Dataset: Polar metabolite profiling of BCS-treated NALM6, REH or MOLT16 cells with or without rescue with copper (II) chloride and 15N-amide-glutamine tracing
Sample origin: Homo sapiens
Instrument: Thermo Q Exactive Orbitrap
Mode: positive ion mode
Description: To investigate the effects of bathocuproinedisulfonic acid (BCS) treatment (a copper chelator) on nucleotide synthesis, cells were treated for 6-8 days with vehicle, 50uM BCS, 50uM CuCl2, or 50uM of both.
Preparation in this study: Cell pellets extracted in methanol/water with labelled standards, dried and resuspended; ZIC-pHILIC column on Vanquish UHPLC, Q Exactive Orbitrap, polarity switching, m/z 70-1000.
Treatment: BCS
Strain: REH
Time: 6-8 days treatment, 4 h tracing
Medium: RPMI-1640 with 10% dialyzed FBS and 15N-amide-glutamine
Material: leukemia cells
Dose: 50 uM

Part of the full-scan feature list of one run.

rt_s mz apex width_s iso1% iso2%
464 302.242 1.5e5 15 - -
464 251.185 1.1e5 21 - -
464 307.112 1.1e5 19 - -
464 168.096 9.5e4 24 - -
464 130.123 9.1e4 18 - -
464 130.087 8.7e4 18 - -
464 170.045 8.6e4 31 - -
464 128.107 8.4e4 37 - -
464 109.063 8.4e4 12 - -
466 104.071 6.1e5 21 - -
466 225.072 4.5e5 27 - -
466 124.050 4.0e5 16 - -
466 95.060 2.1e5 28 - -
466 149.095 1.4e5 10 - -
466 286.054 1.4e5 22 - -
466 102.128 1.2e5 24 - -
466 182.104 9.7e4 31 - -
466 203.113 8.2e4 18 - -
466 228.098 8.2e4 19 - -
467 201.087 5.3e5 10 - -
467 73.076 3.2e5 13 - -
467 147.077 1.4e5 39 - -
467 224.059 1.3e5 13 - -
467 233.113 1.2e5 59 - -
467 209.049 1.2e5 13 - -
467 186.088 1.0e5 31 - -
467 100.087 9.6e4 27 - -
467 90.091 8.7e4 25 - -
467 132.077 8.4e4 27 - -
467 168.113 8.0e4 37 - -
469 98.068 1.6e5 10 - -
469 400.097 1.5e5 18 - -
469 288.070 1.3e5 12 - -
469 164.082 1.3e5 53 - -
469 144.029 1.1e5 18 - -
469 195.088 1.1e5 30 - -
469 415.155 1.1e5 12 - -
469 329.004 8.3e4 24 - -
469 302.134 8.2e4 7 - -
470 195.062 1.1e5 27 - -
